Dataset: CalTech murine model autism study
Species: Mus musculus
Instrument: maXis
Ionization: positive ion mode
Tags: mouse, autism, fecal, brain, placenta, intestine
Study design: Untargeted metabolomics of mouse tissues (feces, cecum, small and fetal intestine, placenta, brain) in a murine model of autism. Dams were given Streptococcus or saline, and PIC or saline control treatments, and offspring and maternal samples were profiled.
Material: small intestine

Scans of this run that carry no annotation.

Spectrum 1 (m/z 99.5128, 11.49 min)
97.009 999
88.005 265
98.008 238
79.000 190
92.947 150

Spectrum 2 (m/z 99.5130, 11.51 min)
88.003 999
97.009 814
98.007 747
97.052 148

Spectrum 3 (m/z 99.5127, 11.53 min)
97.009 999
91.008 786
84.094 638
88.002 574
84.120 255

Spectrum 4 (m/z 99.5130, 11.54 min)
97.010 999
88.006 463
97.076 169

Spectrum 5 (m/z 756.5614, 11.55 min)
756.562 999
184.074 145
619.599 52
617.597 36
754.046 30
306.278 27
530.320 23
618.076 19
388.126 19
482.857 17
710.997 17
754.999 17
443.245 17
308.299 16

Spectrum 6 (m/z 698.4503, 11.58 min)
698.451 999
695.973 195
696.477 68
184.074 62
87.045 53
258.172 35
543.758 27
675.458 23
203.130 22
647.505 22
267.183 19
200.124 19
295.678 19
319.213 17

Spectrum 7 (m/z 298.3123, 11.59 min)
298.314 999
233.898 129
251.918 101
233.849 55
119.080 48
90.974 46
252.911 46
228.903 45
141.166 43
263.818 43
257.914 38
117.959 37
215.984 37
230.870 32

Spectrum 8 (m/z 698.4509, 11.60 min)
698.452 999
696.479 160
695.972 152
87.044 46
184.075 41
675.465 31
229.144 26
694.995 24
457.287 17
145.084 14
203.131 14
675.950 13
200.124 13
516.109 12

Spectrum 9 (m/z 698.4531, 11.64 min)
698.452 999
695.971 224
696.479 158
184.075 107
675.955 64
87.043 48
675.451 43
695.895 29
301.159 26
360.246 26
652.737 25
133.066 24
417.245 24
190.899 24

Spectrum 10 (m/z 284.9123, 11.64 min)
261.896 999
251.910 473
256.895 394
238.876 335
257.888 315
243.885 282
262.892 282
279.910 269
233.902 263
266.301 236
244.898 223
280.898 204
165.035 191
212.886 191

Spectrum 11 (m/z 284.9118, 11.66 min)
261.891 999
279.907 799
233.904 724
220.871 562
281.901 500
228.894 462
243.888 462
247.906 375
223.859 362
283.153 350
173.999 337
192.876 325
263.883 325
152.055 312

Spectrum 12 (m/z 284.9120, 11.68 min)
279.906 999
261.900 702
251.917 405
263.888 274
215.888 245
230.888 205
233.905 188
234.903 183
81.071 165
228.886 165
262.896 165
246.905 160
247.121 160
220.876 148

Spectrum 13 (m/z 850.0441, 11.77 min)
807.995 999
850.048 431
184.073 375
809.006 251
846.555 103
266.988 87
445.253 85
683.945 85
847.597 82
423.350 79
846.622 79
285.834 77
798.775 77
847.552 77

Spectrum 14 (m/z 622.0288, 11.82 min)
622.031 999
619.364 152
620.373 104
540.005 78
515.324 75
477.989 67
228.976 64
190.903 61
351.967 54
274.933 52
452.730 49
268.925 48
312.932 48
327.959 48

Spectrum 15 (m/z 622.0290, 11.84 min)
622.029 999
619.362 137
620.364 121
558.020 92
541.030 64
117.094 59
415.985 49
573.382 49
245.935 48
329.954 47
208.919 45
224.180 44
331.956 44
477.987 42

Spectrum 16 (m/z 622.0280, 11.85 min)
622.028 999
619.366 135
190.903 87
224.175 67
248.918 42
393.975 41
540.006 40
246.920 38
581.605 37
620.365 32
619.305 31
619.429 31
206.140 30
331.956 30

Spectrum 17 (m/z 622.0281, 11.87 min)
622.030 999
619.366 189
331.957 129
620.364 110
539.997 48
175.139 45
245.938 43
87.041 42
247.920 37
311.950 36
190.901 30
455.991 29
393.978 28
118.094 27

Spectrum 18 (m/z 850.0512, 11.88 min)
807.996 999
850.045 428
184.069 321
87.044 146
808.979 134
807.920 124
809.011 104
266.268 99
806.522 99
816.558 96
543.960 89
661.543 79
359.906 77
728.464 77

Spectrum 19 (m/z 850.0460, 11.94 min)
808.006 999
184.075 760
850.042 285
808.992 273
149.978 127
282.289 127
451.921 109
262.087 107
675.979 107
233.185 104
563.531 101
354.299 95
455.741 95
552.645 89

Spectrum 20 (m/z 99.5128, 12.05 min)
97.009 999
98.007 208
88.998 147
88.003 134
84.030 61

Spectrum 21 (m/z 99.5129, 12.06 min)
97.009 999
96.013 103
88.005 92
78.999 82
96.971 82

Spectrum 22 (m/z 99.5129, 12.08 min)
97.010 999
98.003 604
88.005 500
91.008 395
89.950 232
94.944 221

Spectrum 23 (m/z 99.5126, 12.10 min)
97.010 999
98.007 330
88.006 296
83.088 126
74.938 75
92.950 71

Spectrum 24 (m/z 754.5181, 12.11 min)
754.523 999
733.488 222
184.073 219
87.046 215
733.986 176
747.331 113
88.047 111
751.542 106
591.378 96
571.469 93
617.578 93
188.910 89
691.647 89
752.052 89

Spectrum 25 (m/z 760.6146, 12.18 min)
184.074 999
756.999 614
757.495 220
619.607 207
760.612 202
758.593 158
620.605 114
756.495 113
617.593 104
757.994 86
759.005 81
621.615 55
618.587 51
141.161 45

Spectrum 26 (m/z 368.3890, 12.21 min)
368.394 999
144.140 142
366.380 110
284.813 72
280.301 70
289.933 64
347.863 60
366.257 54
352.983 48
300.870 44
366.767 44
302.832 42
217.909 40
152.042 36

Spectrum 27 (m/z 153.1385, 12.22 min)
153.140 999
116.973 143
133.929 120
125.079 101

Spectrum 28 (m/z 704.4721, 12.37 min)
704.467 999
702.497 146
701.994 133
264.267 100
184.074 75
683.561 67
157.122 57
206.140 53
520.510 51
684.571 46
87.044 42
233.175 38
80.950 37
577.528 37

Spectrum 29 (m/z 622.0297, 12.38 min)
622.031 999
619.373 229
620.365 114
540.012 62
413.982 58
477.989 58
190.901 56
331.955 56
476.000 51
254.911 48
243.175 44
289.937 44
207.997 40
245.932 38

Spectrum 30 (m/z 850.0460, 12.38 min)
807.997 999
184.074 421
850.039 339
846.595 222
140.073 174
846.100 168
807.919 134
808.994 131
847.576 128
845.586 120
142.936 117
131.029 114
635.981 111
137.136 105

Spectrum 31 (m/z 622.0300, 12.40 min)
622.034 999
619.365 279
620.399 117
477.989 81
558.031 76
333.953 65
331.957 58
603.046 56
540.009 52
175.148 49
184.966 46
451.245 46
573.358 46
243.944 40

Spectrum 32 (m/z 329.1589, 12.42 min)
329.160 999
263.892 504
286.911 214
245.881 142
281.905 115
235.906 105
90.980 99
232.879 99
223.100 89
264.885 89
326.913 89
126.064 86
253.906 86
284.820 86

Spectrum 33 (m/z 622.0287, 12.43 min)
622.028 999
619.371 194
620.368 127
284.820 106
540.007 53
331.955 37
87.043 36
351.965 36
373.966 36
208.915 36
307.951 34
619.296 33
558.027 31
80.943 31

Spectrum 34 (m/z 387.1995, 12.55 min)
387.199 999
385.254 546
339.345 177
80.948 165
200.869 140
361.822 140
329.326 132
117.962 124
320.870 120
121.103 116
365.284 116
341.854 112
343.784 108
133.982 104

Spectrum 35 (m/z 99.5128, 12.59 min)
97.011 999
88.008 805
98.006 713
87.988 263
97.074 209

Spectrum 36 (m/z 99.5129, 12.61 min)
97.010 999
88.005 409
97.996 180
96.974 132
94.942 80
83.085 68

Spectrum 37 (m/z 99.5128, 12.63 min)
97.010 999
88.005 204
98.009 82
74.938 67

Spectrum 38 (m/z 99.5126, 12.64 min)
97.010 999
88.008 491
94.945 97
93.020 60

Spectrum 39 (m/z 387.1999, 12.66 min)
387.198 999
385.255 241
385.293 138
80.949 108
329.154 70
325.197 68
185.042 64
115.969 61
381.829 59
356.280 55
338.338 53
346.759 53
253.899 50
385.153 50

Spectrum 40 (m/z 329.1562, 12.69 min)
329.160 999
281.905 492
162.909 397
263.891 244
286.916 189
207.124 173
253.918 165
327.255 161
165.960 138
230.891 138
258.879 134
287.994 134
282.908 126
283.151 122

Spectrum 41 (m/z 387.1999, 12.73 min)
387.205 999
385.256 653
80.948 609
385.297 267
385.210 175
352.289 155
339.377 151
119.976 135
385.007 135
385.359 135
362.780 127
364.778 119
385.139 119
107.964 115

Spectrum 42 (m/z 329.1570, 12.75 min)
329.156 999
263.893 562
281.899 310
162.913 199
230.888 195
287.318 176
285.817 161
229.903 157
259.906 157
282.891 145
262.910 142
205.885 111
244.130 107
282.279 103

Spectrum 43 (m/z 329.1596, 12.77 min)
329.157 999
162.910 264
263.894 221
280.919 177
264.885 156
327.289 143
129.116 138
150.125 138
222.112 138
240.869 138
245.877 134
281.909 134
269.177 130
302.823 130

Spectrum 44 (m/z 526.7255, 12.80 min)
190.903 999
523.596 311
208.913 241
524.318 210
191.902 202
81.037 162
283.296 149
442.806 149
213.219 145
167.033 140
182.945 140
480.688 131
524.452 127
221.231 123

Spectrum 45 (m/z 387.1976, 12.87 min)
387.201 999
385.256 421
341.193 167
339.338 159
362.833 108
235.729 105
353.778 86
277.071 78
328.865 70
145.093 67
344.791 67
385.325 65
80.948 62
184.887 62

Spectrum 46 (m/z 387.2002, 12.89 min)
387.200 999
385.259 388
80.948 123
184.074 97
220.861 88
341.211 71
162.908 60
339.353 54
361.738 54
338.347 50
353.781 50
351.054 47
208.907 45
305.789 41

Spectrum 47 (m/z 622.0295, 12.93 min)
622.026 999
619.369 380
620.368 147
190.904 91
175.131 49
393.970 48
117.093 42
267.182 42
617.314 42
574.374 41
529.777 39
208.911 36
289.906 36
294.116 36

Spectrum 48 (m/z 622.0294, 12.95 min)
622.028 999
619.370 354
620.362 252
117.093 202
540.013 119
515.322 92
558.025 81
574.871 75
117.988 74
475.992 63
287.191 62
555.401 60
618.371 60
215.148 54

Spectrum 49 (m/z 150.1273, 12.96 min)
150.129 999
114.090 120
134.097 98
91.053 89
135.108 89
135.053 54

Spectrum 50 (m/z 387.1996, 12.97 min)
387.200 999
385.260 583
385.289 435
385.217 187
107.969 175
341.200 130
361.815 118
187.099 103
260.912 103
363.813 103
173.986 99
184.882 99
364.777 99
343.783 95

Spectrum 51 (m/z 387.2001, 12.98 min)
387.199 999
341.193 329
385.248 281
184.890 218
80.951 181
361.820 170
385.280 166
190.901 155
184.069 148
82.944 144
261.052 144
244.181 137
233.056 115
325.922 111

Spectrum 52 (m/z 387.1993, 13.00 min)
387.198 999
385.254 291
80.949 140
354.785 111
190.901 104
282.808 80
251.922 71
344.340 71
363.768 71
342.778 69
184.892 64
145.956 62
339.365 62
341.170 62

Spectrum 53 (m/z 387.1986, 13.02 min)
387.199 999
385.258 328
178.165 79
339.353 72
117.948 70
173.027 62
137.061 60
333.845 57
80.949 53
117.980 51
322.915 51
82.943 49
217.067 49
309.011 49

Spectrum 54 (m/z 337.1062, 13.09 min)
337.108 999
335.218 154
191.179 149
184.980 127
251.001 104
179.093 99
162.906 90
241.157 90
302.788 90
108.044 81
198.918 81
190.897 77
199.131 77
335.259 77

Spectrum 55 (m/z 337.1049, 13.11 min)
337.103 999
276.007 157
335.217 132
183.044 118
255.136 103
300.818 103
335.177 93
149.131 89
271.022 82
85.100 78
149.086 75
161.027 71
295.049 57
158.977 46

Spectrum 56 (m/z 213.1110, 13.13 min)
213.110 999
130.087 152
170.192 117
134.052 113
139.077 109
106.061 105
167.049 105
167.068 101
194.121 89
83.086 82
149.945 82
168.076 62
194.058 43

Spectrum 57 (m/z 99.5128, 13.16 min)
97.009 999
88.006 446
79.990 223

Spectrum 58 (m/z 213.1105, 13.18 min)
213.112 999
130.078 104
158.095 80
106.064 77
177.166 67
179.101 64
155.031 40

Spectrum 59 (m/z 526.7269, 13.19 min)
190.899 999
524.329 713
208.915 252
250.259 196
524.822 196
322.251 179
187.953 154
507.473 145
508.318 145
140.917 141
135.003 137
425.012 137
506.493 132
226.951 128

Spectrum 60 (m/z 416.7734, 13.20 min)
80.948 999
190.904 267
107.965 159
414.318 146
253.013 129
377.201 116
228.099 112
415.230 112
162.023 108
248.853 108
149.021 103
174.134 103
184.077 99
252.986 99
